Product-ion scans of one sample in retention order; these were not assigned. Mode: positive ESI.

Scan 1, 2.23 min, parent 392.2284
375.1440: 1.000; 374.2954: 0.731; 357.1694: 0.409; 157.0419: 0.293; 113.0330: 0.260; 99.0472: 0.228; 97.0346: 0.181; 114.9879: 0.163; 329.0814: 0.155; 341.1859: 0.142; 111.0629: 0.129; 101.1044: 0.107; 280.2211: 0.095; 137.1286: 0.084

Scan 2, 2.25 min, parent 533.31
533.3080: 1.000; 515.2130: 0.740; 516.2855: 0.550; 524.8501: 0.536; 473.2096: 0.237; 403.2473: 0.230; 498.4018: 0.226; 475.2859: 0.202; 413.2897: 0.142; 445.2870: 0.109; 527.5490: 0.098; 343.2353: 0.091; 435.0540: 0.083; 497.3261: 0.080

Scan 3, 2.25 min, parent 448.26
431.1829: 1.000; 318.1724: 0.364; 430.3792: 0.314; 413.2058: 0.259; 169.1242: 0.249; 113.0719: 0.161; 123.0221: 0.148; 96.9797: 0.136; 99.0600: 0.133; 115.1285: 0.129; 157.1212: 0.124; 371.2383: 0.117; 125.0821: 0.098; 109.0083: 0.094

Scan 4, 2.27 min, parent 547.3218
529.2345: 1.000; 530.2421: 0.912; 417.1533: 0.542; 512.3476: 0.264; 487.3404: 0.236; 489.2489: 0.203; 449.0283: 0.149; 427.2778: 0.136; 471.3712: 0.135; 503.3548: 0.135; 501.3198: 0.133; 459.3051: 0.124; 269.1729: 0.102; 329.1914: 0.089

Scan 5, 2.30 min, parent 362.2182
345.1772: 1.000; 362.2206: 0.392; 113.1196: 0.226; 99.0273: 0.197; 344.2659: 0.191; 123.1228: 0.111; 101.0976: 0.102; 327.2085: 0.084; 232.0764: 0.076; 115.0674: 0.075; 299.0682: 0.074; 111.1015: 0.055; 141.1319: 0.052; 215.1497: 0.049

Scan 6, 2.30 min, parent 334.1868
317.1808: 1.000; 316.2077: 0.612; 97.0526: 0.314; 169.0796: 0.308; 101.1010: 0.298; 171.1929: 0.268; 157.1305: 0.236; 167.0833: 0.173; 113.0299: 0.158; 274.2835: 0.135; 99.0606: 0.131; 130.9921: 0.128; 115.0412: 0.118; 299.2461: 0.113

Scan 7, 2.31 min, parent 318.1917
301.1443: 1.000; 157.0764: 0.389; 99.0512: 0.225; 97.0809: 0.134; 300.3340: 0.116; 283.1477: 0.114; 115.1297: 0.083; 243.0963: 0.082; 169.0462: 0.082; 101.0749: 0.074; 113.0331: 0.068; 109.1134: 0.059; 141.1325: 0.059; 127.0281: 0.053

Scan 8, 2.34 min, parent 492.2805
475.2468: 1.000; 474.3133: 0.564; 362.1697: 0.434; 432.3371: 0.427; 457.1671: 0.350; 157.1421: 0.276; 123.0412: 0.238; 113.0080: 0.232; 415.1880: 0.179; 404.2023: 0.164; 429.2873: 0.146; 111.1484: 0.113; 473.3654: 0.108; 141.0598: 0.107

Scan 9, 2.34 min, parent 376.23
359.2036: 1.000; 157.0614: 0.501; 99.0539: 0.391; 341.2254: 0.342; 358.4049: 0.295; 376.2332: 0.204; 97.0577: 0.160; 113.1099: 0.109; 169.0852: 0.095; 123.1482: 0.088; 313.1516: 0.076; 299.0818: 0.076; 111.0712: 0.074; 331.2877: 0.070

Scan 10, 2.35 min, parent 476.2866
459.2258: 1.000; 441.1547: 0.309; 458.4581: 0.278; 399.1963: 0.136; 346.3156: 0.117; 157.0333: 0.093; 112.9954: 0.092; 123.0714: 0.087; 425.3249: 0.067; 111.1039: 0.064; 413.1551: 0.060; 457.2403: 0.057; 416.3062: 0.053; 401.2636: 0.052

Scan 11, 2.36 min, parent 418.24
401.2115: 1.000; 383.2200: 0.266; 400.3643: 0.202; 341.1965: 0.120; 99.1113: 0.115; 355.2005: 0.100; 157.1728: 0.099; 373.2921: 0.096; 97.1354: 0.084; 123.0780: 0.066; 169.2095: 0.047; 139.0355: 0.045; 111.1168: 0.042; 125.1249: 0.035

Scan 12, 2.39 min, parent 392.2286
375.1735: 1.000; 374.2921: 0.694; 157.1187: 0.317; 357.2224: 0.295; 99.0562: 0.288; 113.0923: 0.286; 97.1053: 0.203; 115.0968: 0.122; 262.2223: 0.117; 329.2962: 0.096; 123.1038: 0.095; 101.1125: 0.093; 341.2550: 0.088; 373.3192: 0.087

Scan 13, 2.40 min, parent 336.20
97.0648: 1.000; 318.2074: 0.996; 131.0705: 0.860; 101.0593: 0.820; 95.0853: 0.643; 318.1690: 0.604; 109.1013: 0.592; 318.2479: 0.585; 222.1499: 0.505; 121.0880: 0.497; 99.0441: 0.434; 200.8708: 0.405; 125.1245: 0.396; 226.0575: 0.387

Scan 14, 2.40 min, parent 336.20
318.2295: 1.000; 319.2350: 0.349; 300.3150: 0.188; 222.2695: 0.121; 290.2191: 0.108; 101.1245: 0.104; 115.1368: 0.101; 301.2370: 0.098; 131.1368: 0.096; 276.1468: 0.089; 204.0799: 0.082; 278.1694: 0.078; 123.1029: 0.063; 292.3397: 0.062

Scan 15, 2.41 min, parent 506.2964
489.3287: 1.000; 488.5194: 0.762; 471.1573: 0.561; 376.1866: 0.325; 487.3821: 0.270; 157.0606: 0.261; 123.1017: 0.248; 455.2726: 0.170; 113.0975: 0.148; 141.1824: 0.145; 181.1351: 0.138; 431.3601: 0.138; 169.1885: 0.135; 429.3209: 0.127

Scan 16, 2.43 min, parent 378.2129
361.2511: 1.000; 378.2137: 0.882; 360.2795: 0.736; 115.1147: 0.484; 113.1028: 0.411; 248.1401: 0.372; 157.0925: 0.363; 111.0693: 0.359; 141.0775: 0.277; 343.2879: 0.232; 123.1664: 0.221; 137.1354: 0.193; 142.0685: 0.184; 155.1753: 0.165

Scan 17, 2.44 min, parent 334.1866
317.0993: 1.000; 316.1768: 0.433; 169.1505: 0.260; 101.1036: 0.232; 171.0982: 0.229; 113.1281: 0.194; 149.1230: 0.193; 111.1298: 0.193; 157.0865: 0.162; 115.0925: 0.161; 299.1970: 0.146; 109.1341: 0.144; 99.0926: 0.131; 204.1124: 0.123

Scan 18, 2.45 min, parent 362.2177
345.1536: 1.000; 99.1257: 0.199; 344.2518: 0.176; 97.0760: 0.153; 113.0833: 0.140; 157.0844: 0.132; 101.0982: 0.131; 327.2997: 0.106; 115.0780: 0.088; 111.0543: 0.080; 232.1835: 0.080; 123.1190: 0.063; 286.9961: 0.058; 295.2554: 0.055

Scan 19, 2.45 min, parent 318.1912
301.1749: 1.000; 157.0316: 0.417; 99.0665: 0.184; 97.0933: 0.153; 169.0845: 0.126; 300.3509: 0.110; 113.1033: 0.096; 283.1794: 0.091; 109.1401: 0.075; 101.0540: 0.074; 115.0847: 0.073; 95.1296: 0.069; 111.1358: 0.067; 243.1947: 0.064

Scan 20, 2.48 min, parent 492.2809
475.2585: 1.000; 474.3162: 0.780; 362.2700: 0.632; 432.2270: 0.393; 157.1359: 0.351; 457.3171: 0.338; 123.0543: 0.288; 473.4820: 0.201; 111.1031: 0.185; 141.1312: 0.153; 115.1075: 0.147; 139.0969: 0.135; 319.1021: 0.133; 113.0542: 0.122

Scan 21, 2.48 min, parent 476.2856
459.2159: 1.000; 441.2959: 0.248; 458.3195: 0.233; 346.0943: 0.141; 123.0380: 0.107; 157.1185: 0.106; 399.1963: 0.101; 113.0368: 0.086; 457.4302: 0.086; 425.2465: 0.063; 329.1043: 0.058; 180.9614: 0.054; 111.0392: 0.054; 215.1887: 0.052

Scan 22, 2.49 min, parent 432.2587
415.2080: 1.000; 397.1737: 0.132; 432.2538: 0.105; 113.0372: 0.075; 302.1597: 0.067; 99.0135: 0.059; 111.0195: 0.055; 355.1603: 0.050; 381.2284: 0.048; 123.0685: 0.048; 157.0355: 0.041; 115.0628: 0.041; 127.0295: 0.040; 153.1025: 0.038

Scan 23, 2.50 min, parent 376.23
359.1648: 1.000; 157.0443: 0.516; 99.0489: 0.379; 341.1709: 0.367; 358.2749: 0.245; 97.0942: 0.123; 113.1038: 0.102; 169.1534: 0.080; 115.1168: 0.076; 123.1375: 0.068; 101.0887: 0.063; 299.2198: 0.061; 141.1242: 0.059; 111.0709: 0.058

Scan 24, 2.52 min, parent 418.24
401.1676: 1.000; 400.2480: 0.181; 383.2857: 0.163; 341.1646: 0.141; 99.1118: 0.126; 157.0640: 0.105; 358.2456: 0.065; 113.0663: 0.060; 97.0277: 0.058; 123.0503: 0.056; 169.1495: 0.053; 111.1107: 0.051; 153.0141: 0.050; 288.3001: 0.043

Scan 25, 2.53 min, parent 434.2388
417.2073: 1.000; 416.3231: 0.349; 399.2263: 0.203; 123.0547: 0.159; 113.0406: 0.156; 304.1725: 0.149; 97.1049: 0.124; 157.0240: 0.123; 99.0797: 0.122; 111.0295: 0.097; 115.0477: 0.096; 415.2268: 0.093; 141.1799: 0.087; 374.2017: 0.080

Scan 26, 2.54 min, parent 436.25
418.3590: 1.000; 419.2387: 0.719; 157.0869: 0.421; 401.1887: 0.338; 113.0904: 0.297; 376.2220: 0.252; 417.4978: 0.250; 122.9676: 0.224; 377.1067: 0.201; 378.2161: 0.183; 111.1338: 0.181; 400.4156: 0.137; 306.2484: 0.125; 141.1351: 0.118

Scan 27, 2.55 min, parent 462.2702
445.2457: 1.000; 427.2078: 0.346; 444.3467: 0.301; 99.0464: 0.160; 157.1353: 0.153; 113.0811: 0.142; 115.1045: 0.124; 402.3260: 0.112; 123.1092: 0.091; 332.2237: 0.090; 443.4519: 0.088; 385.0828: 0.082; 141.1147: 0.073; 169.1456: 0.064

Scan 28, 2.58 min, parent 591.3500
531.2202: 1.000; 573.3472: 0.914; 461.3643: 0.859; 574.4245: 0.608; 533.2565: 0.565; 556.4548: 0.440; 503.3827: 0.322; 517.4074: 0.320; 515.4603: 0.266; 547.2653: 0.232; 403.3391: 0.227; 401.3380: 0.201; 491.4069: 0.195; 433.3644: 0.186

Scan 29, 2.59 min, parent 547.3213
529.2198: 1.000; 487.1778: 0.789; 530.1725: 0.711; 417.1371: 0.662; 512.2784: 0.278; 489.2548: 0.255; 538.7236: 0.215; 303.2380: 0.202; 459.2068: 0.199; 465.1002: 0.175; 511.0929: 0.154; 361.2255: 0.134; 359.1638: 0.130; 503.1881: 0.121

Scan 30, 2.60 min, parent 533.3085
515.1998: 1.000; 524.9265: 0.935; 516.3078: 0.757; 473.1428: 0.729; 403.2930: 0.705; 475.1860: 0.380; 343.0738: 0.325; 489.1016: 0.287; 498.3731: 0.232; 445.3237: 0.211; 347.2239: 0.187; 255.1548: 0.176; 433.2858: 0.166; 435.3156: 0.142

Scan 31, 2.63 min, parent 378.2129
361.2272: 1.000; 360.2353: 0.749; 99.0604: 0.659; 115.1333: 0.467; 157.0526: 0.433; 248.2022: 0.386; 343.2542: 0.368; 111.0782: 0.297; 97.1125: 0.246; 101.0454: 0.180; 85.0286: 0.112; 227.8845: 0.108; 301.3027: 0.102; 129.1174: 0.100

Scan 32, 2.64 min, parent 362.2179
345.1434: 1.000; 344.1516: 0.291; 99.1115: 0.222; 97.0476: 0.152; 327.0687: 0.131; 111.1314: 0.118; 157.1190: 0.096; 181.1938: 0.093; 101.0998: 0.079; 123.0871: 0.077; 232.1598: 0.074; 115.1133: 0.073; 280.7393: 0.069; 287.0641: 0.061

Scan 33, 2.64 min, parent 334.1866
317.2278: 1.000; 316.2982: 0.642; 171.0466: 0.431; 101.1001: 0.338; 113.0169: 0.247; 299.2036: 0.207; 274.2072: 0.186; 169.0821: 0.169; 115.0281: 0.166; 157.1258: 0.160; 271.1865: 0.158; 167.1030: 0.152; 125.1238: 0.138; 149.1531: 0.131

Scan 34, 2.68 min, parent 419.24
401.1367: 1.000; 402.1322: 0.554; 359.2250: 0.395; 361.2111: 0.276; 331.2111: 0.193; 289.0421: 0.152; 375.1827: 0.149; 319.1897: 0.130; 377.1531: 0.124; 317.1677: 0.124; 384.2652: 0.119; 337.0256: 0.118; 127.1548: 0.110; 383.2451: 0.110

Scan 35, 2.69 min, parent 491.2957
475.2080: 1.000; 474.2291: 0.560; 362.1051: 0.531; 457.2966: 0.379; 432.2072: 0.315; 123.0298: 0.293; 113.0770: 0.177; 157.1102: 0.124; 417.0806: 0.121; 319.2980: 0.117; 434.3654: 0.114; 111.1059: 0.113; 446.2744: 0.113; 169.0950: 0.109

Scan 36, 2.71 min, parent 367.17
349.2320: 1.000; 307.1865: 0.761; 237.0862: 0.584; 123.0565: 0.303; 279.1760: 0.246; 137.0322: 0.203; 253.1001: 0.203; 193.1715: 0.194; 321.2347: 0.191; 207.0709: 0.175; 331.2824: 0.168; 309.1328: 0.167; 267.0768: 0.167; 293.1364: 0.156

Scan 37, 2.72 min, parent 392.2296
375.1816: 1.000; 374.2111: 0.654; 113.0439: 0.300; 357.2231: 0.289; 99.0321: 0.207; 329.2041: 0.170; 157.0574: 0.146; 332.2375: 0.127; 115.0807: 0.124; 123.1201: 0.123; 97.1039: 0.108; 356.1649: 0.099; 384.2994: 0.094; 334.2887: 0.093

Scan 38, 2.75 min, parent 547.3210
529.2368: 1.000; 530.3132: 0.715; 417.1550: 0.571; 487.1843: 0.568; 489.4114: 0.241; 512.3234: 0.237; 443.2643: 0.227; 473.3322: 0.193; 347.2350: 0.189; 459.2506: 0.188; 485.4325: 0.167; 503.2607: 0.155; 433.2428: 0.146; 515.3833: 0.143

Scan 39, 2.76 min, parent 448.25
431.2522: 1.000; 448.2494: 0.423; 413.1116: 0.275; 430.0713: 0.241; 318.1788: 0.236; 371.1004: 0.223; 169.0527: 0.218; 99.1190: 0.126; 123.0174: 0.112; 97.0805: 0.105; 111.1035: 0.102; 115.0468: 0.093; 388.2059: 0.091; 109.1094: 0.089

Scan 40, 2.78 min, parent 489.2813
480.8075: 1.000; 471.2479: 0.690; 472.3409: 0.622; 429.0565: 0.233; 454.3624: 0.188; 481.4170: 0.163; 431.2603: 0.145; 401.1784: 0.143; 445.2026: 0.131; 359.2586: 0.123; 443.3192: 0.110; 329.3070: 0.109; 415.3477: 0.108; 302.9956: 0.102

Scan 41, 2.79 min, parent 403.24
385.2220: 1.000; 386.1568: 0.670; 343.1426: 0.279; 329.1999: 0.257; 271.0586: 0.168; 345.1233: 0.147; 359.2249: 0.142; 255.1331: 0.126; 283.2684: 0.126; 305.0400: 0.122; 357.2231: 0.111; 384.2259: 0.103; 315.0849: 0.101; 367.0559: 0.082

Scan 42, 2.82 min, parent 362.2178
345.2092: 1.000; 344.3397: 0.243; 113.0948: 0.195; 327.1398: 0.120; 123.1193: 0.118; 97.1102: 0.109; 157.0254: 0.103; 232.0998: 0.097; 302.1577: 0.089; 101.1331: 0.086; 317.0989: 0.084; 111.0676: 0.073; 299.2966: 0.058; 115.0947: 0.055

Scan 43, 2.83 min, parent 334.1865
317.2359: 1.000; 316.2234: 0.651; 101.1162: 0.354; 113.1428: 0.298; 171.1172: 0.289; 169.1019: 0.256; 115.0196: 0.233; 97.1057: 0.228; 299.3059: 0.213; 99.0313: 0.204; 157.1431: 0.163; 131.0971: 0.161; 109.1128: 0.126; 167.1417: 0.120

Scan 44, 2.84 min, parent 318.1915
301.1267: 1.000; 157.0598: 0.368; 99.0697: 0.185; 97.0787: 0.114; 283.1273: 0.098; 113.0473: 0.089; 300.2607: 0.088; 169.0671: 0.086; 242.9819: 0.085; 109.0812: 0.068; 115.0960: 0.057; 101.0891: 0.055; 95.0935: 0.049; 111.1156: 0.049

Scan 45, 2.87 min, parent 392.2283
375.1208: 1.000; 374.1550: 0.667; 357.1883: 0.380; 113.1542: 0.235; 157.0932: 0.195; 99.0158: 0.166; 97.0613: 0.156; 329.2403: 0.146; 115.0584: 0.137; 111.1300: 0.119; 100.9996: 0.119; 280.2337: 0.103; 341.0368: 0.102; 123.0477: 0.101

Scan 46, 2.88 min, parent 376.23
359.1412: 1.000; 157.0152: 0.389; 341.1493: 0.376; 376.2339: 0.252; 358.3180: 0.249; 99.0407: 0.238; 113.0684: 0.098; 97.0688: 0.091; 299.1373: 0.074; 169.1339: 0.063; 111.0116: 0.061; 115.1259: 0.053; 317.1409: 0.052; 109.0899: 0.051

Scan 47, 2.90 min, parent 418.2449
401.2523: 1.000; 402.2461: 0.498; 359.2195: 0.274; 384.2508: 0.186; 275.0815: 0.146; 361.2951: 0.131; 375.1536: 0.120; 99.1113: 0.101; 373.1673: 0.097; 383.4327: 0.087; 331.2329: 0.079; 391.4144: 0.071; 319.1216: 0.070; 123.1443: 0.066

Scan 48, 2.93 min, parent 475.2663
459.2935: 1.000; 441.3185: 0.194; 346.2861: 0.145; 458.4242: 0.129; 123.0878: 0.097; 399.2491: 0.080; 157.0648: 0.073; 457.6960: 0.072; 113.1010: 0.063; 425.3007: 0.055; 440.4306: 0.051; 416.4529: 0.046; 215.0860: 0.042; 181.2213: 0.039

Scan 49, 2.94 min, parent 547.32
529.2914: 1.000; 530.2574: 0.770; 417.3419: 0.540; 487.2674: 0.460; 512.4057: 0.319; 459.3473: 0.250; 489.3293: 0.218; 511.2672: 0.206; 503.1657: 0.200; 471.2112: 0.157; 449.1538: 0.150; 123.0699: 0.135; 501.4301: 0.133; 473.3979: 0.127

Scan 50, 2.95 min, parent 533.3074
515.2535: 1.000; 524.8032: 0.772; 516.2269: 0.667; 403.2776: 0.342; 498.2225: 0.305; 473.2074: 0.265; 475.1480: 0.263; 497.3596: 0.179; 457.2840: 0.146; 521.8928: 0.128; 435.1532: 0.113; 487.2951: 0.100; 343.1584: 0.094; 419.3192: 0.092

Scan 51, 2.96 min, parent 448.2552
431.2399: 1.000; 318.1683: 0.348; 430.2451: 0.311; 169.0826: 0.270; 413.2572: 0.257; 115.0076: 0.149; 97.0741: 0.145; 157.1422: 0.145; 99.0647: 0.138; 113.0178: 0.137; 123.1543: 0.114; 109.1365: 0.104; 371.2914: 0.104; 101.0485: 0.093

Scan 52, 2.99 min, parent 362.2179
345.0279: 1.000; 113.1379: 0.127; 99.0500: 0.120; 111.0919: 0.096; 157.0843: 0.084; 302.1709: 0.079; 115.1169: 0.062; 299.0103: 0.058; 327.2034: 0.055; 101.0755: 0.053; 123.0477: 0.051; 181.1243: 0.049; 302.9656: 0.048; 232.1127: 0.044

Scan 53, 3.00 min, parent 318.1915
301.1917: 1.000; 157.0371: 0.316; 99.0579: 0.153; 97.1075: 0.127; 243.0788: 0.070; 283.1998: 0.069; 169.0721: 0.068; 109.0963: 0.059; 113.0842: 0.053; 115.1064: 0.049; 101.0917: 0.047; 127.1059: 0.044; 125.0712: 0.035; 155.1251: 0.033

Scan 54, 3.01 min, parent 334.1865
317.1039: 1.000; 316.2177: 0.480; 169.0797: 0.267; 157.0326: 0.216; 97.1124: 0.212; 101.1091: 0.195; 171.0691: 0.194; 149.1084: 0.190; 113.0745: 0.186; 274.1948: 0.148; 115.0996: 0.142; 109.1043: 0.129; 187.1098: 0.123; 299.1454: 0.113

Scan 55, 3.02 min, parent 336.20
97.0643: 1.000; 318.2055: 0.963; 99.0439: 0.660; 222.1488: 0.514; 164.1060: 0.442; 111.9932: 0.412; 210.8182: 0.398; 170.0060: 0.383; 179.9965: 0.347; 161.1250: 0.333; 155.8716: 0.332; 155.8898: 0.323; 274.0345: 0.322; 132.8398: 0.300

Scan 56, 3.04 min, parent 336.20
318.2180: 1.000; 319.1004: 0.441; 115.1119: 0.096; 278.2432: 0.088; 97.1237: 0.088; 123.0411: 0.080; 290.1638: 0.071; 222.1560: 0.070; 248.2066: 0.068; 262.3076: 0.065; 300.3477: 0.062; 260.1413: 0.051; 137.1672: 0.049; 99.1116: 0.049

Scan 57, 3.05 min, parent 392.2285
375.1813: 1.000; 374.2095: 0.663; 392.2268: 0.556; 357.1651: 0.264; 99.1134: 0.209; 113.0381: 0.194; 156.9839: 0.184; 97.1076: 0.167; 111.1329: 0.107; 262.1839: 0.100; 115.0493: 0.096; 332.1538: 0.091; 123.0465: 0.086; 127.0941: 0.082

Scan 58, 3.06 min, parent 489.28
471.2354: 1.000; 480.8233: 0.950; 472.2651: 0.692; 454.3252: 0.240; 429.2592: 0.188; 401.3009: 0.182; 453.4290: 0.145; 443.3622: 0.107; 359.2607: 0.102; 431.2832: 0.094; 391.2018: 0.088; 285.2057: 0.085; 357.3306: 0.084; 415.2896: 0.080

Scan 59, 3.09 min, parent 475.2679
459.2562: 1.000; 441.1823: 0.211; 458.3708: 0.167; 346.2307: 0.109; 399.2102: 0.100; 123.0910: 0.087; 157.1306: 0.060; 113.1184: 0.055; 401.3096: 0.052; 457.4579: 0.045; 413.3035: 0.044; 99.0935: 0.036; 425.2399: 0.035; 169.1142: 0.035

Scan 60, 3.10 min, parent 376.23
359.1499: 1.000; 157.0638: 0.521; 99.0384: 0.406; 341.1861: 0.396; 358.3972: 0.234; 97.0877: 0.119; 113.0110: 0.091; 111.1298: 0.084; 169.0919: 0.076; 123.1523: 0.073; 171.1373: 0.073; 313.1472: 0.069; 115.0602: 0.065; 316.1107: 0.061

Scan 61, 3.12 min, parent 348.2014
331.1588: 1.000; 330.2246: 0.416; 313.1269: 0.234; 99.1020: 0.106; 169.1186: 0.076; 285.1653: 0.070; 141.1286: 0.067; 113.1508: 0.063; 185.1446: 0.062; 288.1636: 0.060; 304.2386: 0.058; 97.1263: 0.055; 290.2436: 0.053; 183.1066: 0.050

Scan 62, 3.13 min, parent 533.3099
533.3167: 1.000; 515.3239: 0.598; 524.8306: 0.495; 516.3386: 0.412; 403.2021: 0.229; 498.3205: 0.180; 473.3280: 0.177; 525.4887: 0.138; 475.2085: 0.120; 445.3307: 0.104; 489.3998: 0.087; 435.1861: 0.067; 343.2783: 0.066; 497.3185: 0.065

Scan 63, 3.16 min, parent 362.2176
345.1541: 1.000; 99.0591: 0.208; 344.4058: 0.206; 326.9753: 0.177; 97.1350: 0.130; 157.1236: 0.109; 113.0310: 0.101; 101.1129: 0.081; 114.9939: 0.073; 123.0835: 0.059; 232.1527: 0.052; 153.0751: 0.045; 302.1263: 0.040; 295.1708: 0.040

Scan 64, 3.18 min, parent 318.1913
301.0297: 1.000; 157.0701: 0.331; 99.0237: 0.178; 97.0415: 0.105; 169.1893: 0.095; 114.9955: 0.065; 109.1000: 0.060; 283.1650: 0.059; 125.0138: 0.050; 243.0273: 0.049; 113.0762: 0.049; 127.0709: 0.046; 111.1012: 0.045; 155.1071: 0.037

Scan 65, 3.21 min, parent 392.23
375.1476: 1.000; 374.1643: 0.656; 357.2846: 0.304; 157.0643: 0.250; 113.0492: 0.248; 99.0486: 0.203; 123.0188: 0.110; 329.3008: 0.107; 169.1548: 0.103; 262.2717: 0.098; 115.1144: 0.092; 111.0848: 0.090; 341.1921: 0.085; 127.0112: 0.081

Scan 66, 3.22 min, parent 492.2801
475.2590: 1.000; 474.4105: 0.605; 457.2198: 0.437; 362.2502: 0.429; 432.3264: 0.364; 123.0775: 0.281; 113.0864: 0.215; 157.1257: 0.177; 111.0495: 0.160; 473.5565: 0.153; 415.3348: 0.145; 429.3182: 0.129; 248.2317: 0.106; 153.0585: 0.104

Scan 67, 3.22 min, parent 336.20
318.2065: 1.000; 123.0804: 0.747; 97.0644: 0.716; 204.1390: 0.673; 164.1071: 0.613; 222.1478: 0.480; 318.2428: 0.470; 318.1690: 0.448; 99.0438: 0.374; 261.2027: 0.362; 157.0872: 0.358; 131.0703: 0.343; 331.7725: 0.342; 293.9410: 0.337

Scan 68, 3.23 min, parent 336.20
318.2124: 1.000; 319.1990: 0.648; 301.2019: 0.230; 115.0995: 0.198; 276.1289: 0.146; 290.0391: 0.125; 300.2440: 0.109; 111.1444: 0.108; 99.1306: 0.107; 278.2223: 0.093; 123.0721: 0.075; 131.0875: 0.065; 181.1797: 0.063; 137.1354: 0.060

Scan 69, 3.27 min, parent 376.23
359.1440: 1.000; 157.0714: 0.413; 341.0099: 0.384; 99.0439: 0.365; 358.2597: 0.215; 97.0919: 0.110; 113.0908: 0.084; 299.1418: 0.067; 169.1030: 0.064; 141.1294: 0.061; 111.0814: 0.058; 316.0963: 0.057; 123.1394: 0.056; 115.1031: 0.051

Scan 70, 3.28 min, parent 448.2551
431.1709: 1.000; 413.1864: 0.296; 318.2460: 0.261; 430.2436: 0.247; 169.0949: 0.152; 371.2133: 0.149; 157.0366: 0.142; 123.0802: 0.140; 115.0531: 0.124; 113.0376: 0.121; 140.9700: 0.108; 385.1895: 0.105; 97.0531: 0.104; 109.0368: 0.104

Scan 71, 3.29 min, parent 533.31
515.2943: 1.000; 524.8839: 0.828; 516.3131: 0.682; 473.3131: 0.361; 403.2235: 0.298; 498.2503: 0.271; 475.2967: 0.247; 343.2391: 0.174; 497.5272: 0.158; 435.1349: 0.138; 445.3824: 0.135; 525.4849: 0.118; 489.2599: 0.116; 327.2342: 0.112

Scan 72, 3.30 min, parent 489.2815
471.2607: 1.000; 472.2382: 0.731; 480.7381: 0.672; 429.1566: 0.163; 401.1185: 0.150; 454.3654: 0.126; 359.2563: 0.125; 385.0815: 0.124; 431.2328: 0.121; 283.2269: 0.098; 427.3030: 0.080; 444.3366: 0.080; 123.0186: 0.074; 445.2800: 0.072

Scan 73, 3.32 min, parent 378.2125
361.1147: 1.000; 360.2863: 0.889; 99.0242: 0.768; 115.1178: 0.513; 97.0852: 0.418; 157.1435: 0.383; 113.0839: 0.338; 101.1210: 0.331; 248.1466: 0.307; 123.1178: 0.287; 111.0775: 0.208; 318.2979: 0.196; 137.1183: 0.167; 139.1648: 0.127

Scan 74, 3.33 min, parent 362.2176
345.1599: 1.000; 344.1898: 0.187; 99.0372: 0.148; 97.0665: 0.141; 327.1876: 0.130; 113.0607: 0.130; 157.1140: 0.118; 111.1080: 0.113; 123.0430: 0.105; 232.1171: 0.076; 101.0783: 0.064; 302.2487: 0.043; 343.2999: 0.043; 115.0870: 0.043

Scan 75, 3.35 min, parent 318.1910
301.1637: 1.000; 157.0372: 0.382; 99.0801: 0.200; 97.0903: 0.117; 169.1510: 0.103; 283.0999: 0.097; 318.1953: 0.088; 243.1649: 0.077; 115.1497: 0.059; 109.0299: 0.057; 101.0703: 0.054; 165.1754: 0.047; 127.1507: 0.044; 125.0616: 0.042

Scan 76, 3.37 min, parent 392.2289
392.2289: 1.000; 375.1570: 0.987; 374.2707: 0.656; 357.2305: 0.361; 99.0600: 0.313; 113.0738: 0.301; 157.0539: 0.272; 97.0520: 0.224; 115.0403: 0.189; 332.0838: 0.138; 111.0854: 0.113; 329.2257: 0.112; 262.2096: 0.109; 149.0217: 0.105

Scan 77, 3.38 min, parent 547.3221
529.2751: 1.000; 530.2455: 0.733; 417.2864: 0.430; 487.2756: 0.295; 512.2484: 0.256; 489.1877: 0.242; 459.2356: 0.232; 503.3538: 0.194; 538.7409: 0.175; 501.4053: 0.131; 343.2497: 0.124; 511.2188: 0.119; 427.2391: 0.114; 357.2403: 0.102

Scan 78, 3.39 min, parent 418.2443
401.2264: 1.000; 402.1978: 0.580; 359.2224: 0.209; 383.2949: 0.197; 375.2425: 0.118; 384.1713: 0.102; 275.0416: 0.093; 373.3818: 0.087; 345.2073: 0.082; 321.1617: 0.072; 357.2194: 0.071; 361.2687: 0.069; 377.3907: 0.064; 355.4378: 0.061

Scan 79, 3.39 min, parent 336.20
318.2111: 1.000; 318.2446: 0.997; 123.0806: 0.914; 97.0643: 0.837; 115.0756: 0.794; 204.1379: 0.641; 99.0436: 0.576; 131.0719: 0.572; 137.0963: 0.510; 222.1496: 0.498; 109.1014: 0.455; 138.0924: 0.435; 303.2411: 0.430; 318.1759: 0.413

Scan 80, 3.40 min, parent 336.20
318.1952: 1.000; 319.1742: 0.487; 301.1261: 0.116; 97.0678: 0.109; 278.2907: 0.100; 290.2281: 0.097; 276.2677: 0.095; 101.1172: 0.092; 115.0273: 0.086; 294.2883: 0.081; 123.1295: 0.068; 222.2017: 0.065; 131.0216: 0.057; 204.1455: 0.054

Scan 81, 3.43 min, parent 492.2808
475.3498: 1.000; 492.2757: 0.957; 474.4055: 0.638; 432.1832: 0.524; 362.1346: 0.470; 457.2211: 0.412; 156.9506: 0.282; 123.1130: 0.279; 111.0415: 0.169; 113.1185: 0.168; 115.0474: 0.133; 418.3120: 0.129; 425.3965: 0.128; 155.0805: 0.117

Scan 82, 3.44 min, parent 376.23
359.1429: 1.000; 157.1177: 0.413; 341.2275: 0.342; 99.0404: 0.321; 358.1266: 0.266; 376.2270: 0.203; 97.1009: 0.110; 113.1167: 0.096; 115.0989: 0.083; 299.0121: 0.074; 141.1526: 0.063; 123.0849: 0.063; 340.1459: 0.056; 169.0986: 0.055

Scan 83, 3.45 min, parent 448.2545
431.2271: 1.000; 318.2835: 0.427; 430.4304: 0.390; 413.2700: 0.338; 169.0961: 0.334; 98.9975: 0.208; 123.0526: 0.197; 115.0686: 0.176; 157.0805: 0.160; 141.0808: 0.153; 109.0292: 0.144; 113.0036: 0.140; 371.1870: 0.132; 97.0948: 0.110

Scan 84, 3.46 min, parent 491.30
473.2093: 1.000; 474.1988: 0.378; 455.3463: 0.256; 456.2497: 0.244; 403.2385: 0.230; 431.1436: 0.223; 433.3044: 0.216; 361.1618: 0.132; 445.2606: 0.121; 391.2329: 0.098; 447.2785: 0.097; 371.2573: 0.081; 429.3076: 0.080; 291.0146: 0.079

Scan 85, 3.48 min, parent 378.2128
361.1740: 1.000; 360.2593: 0.840; 98.8985: 0.624; 101.0399: 0.406; 248.2309: 0.372; 97.1199: 0.367; 113.0752: 0.356; 115.0769: 0.351; 157.1532: 0.340; 141.0689: 0.332; 318.2411: 0.273; 123.1045: 0.257; 111.0641: 0.229; 231.1559: 0.175

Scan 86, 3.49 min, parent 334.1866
317.1755: 1.000; 171.1219: 0.482; 316.2364: 0.446; 169.1418: 0.392; 113.1521: 0.354; 157.0264: 0.325; 299.2425: 0.242; 167.1521: 0.202; 111.0935: 0.171; 204.1451: 0.153; 215.1712: 0.140; 187.1263: 0.109; 109.1187: 0.106; 271.2211: 0.101

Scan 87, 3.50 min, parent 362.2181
345.1291: 1.000; 344.2447: 0.273; 99.0615: 0.176; 157.1442: 0.160; 113.0835: 0.143; 101.0004: 0.140; 299.1834: 0.134; 115.0986: 0.134; 327.1461: 0.110; 302.0800: 0.101; 111.0448: 0.085; 317.1635: 0.071; 311.2316: 0.067; 123.1099: 0.061

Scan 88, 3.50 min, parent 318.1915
301.0931: 1.000; 157.0898: 0.407; 99.1039: 0.219; 97.0752: 0.141; 300.3350: 0.123; 283.0899: 0.108; 169.1075: 0.099; 243.0676: 0.083; 113.0925: 0.074; 109.0696: 0.072; 101.1259: 0.064; 115.0725: 0.059; 127.0341: 0.053; 141.1684: 0.052

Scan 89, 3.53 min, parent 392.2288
375.1674: 1.000; 374.3504: 0.645; 357.1758: 0.415; 99.0602: 0.249; 113.1023: 0.228; 157.0941: 0.207; 111.0726: 0.149; 115.1187: 0.141; 171.1382: 0.107; 280.2187: 0.106; 341.3421: 0.104; 101.0575: 0.099; 332.2809: 0.096; 329.2317: 0.088

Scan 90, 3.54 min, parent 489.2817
489.2832: 1.000; 472.1837: 0.505; 471.2971: 0.494; 480.8155: 0.401; 401.2183: 0.140; 454.2839: 0.114; 359.2112: 0.112; 429.1108: 0.104; 443.3955: 0.061; 369.1703: 0.056; 391.1908: 0.056; 299.1576: 0.055; 297.0979: 0.053; 431.2656: 0.050

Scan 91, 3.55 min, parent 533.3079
515.2745: 1.000; 524.8566: 0.793; 516.2568: 0.692; 473.2189: 0.279; 475.2090: 0.270; 403.2736: 0.269; 498.3427: 0.225; 489.3535: 0.201; 343.0961: 0.189; 456.2715: 0.142; 459.3183: 0.142; 487.4112: 0.137; 497.3347: 0.137; 522.0047: 0.126

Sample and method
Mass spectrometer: LTQ Velos ETD
Study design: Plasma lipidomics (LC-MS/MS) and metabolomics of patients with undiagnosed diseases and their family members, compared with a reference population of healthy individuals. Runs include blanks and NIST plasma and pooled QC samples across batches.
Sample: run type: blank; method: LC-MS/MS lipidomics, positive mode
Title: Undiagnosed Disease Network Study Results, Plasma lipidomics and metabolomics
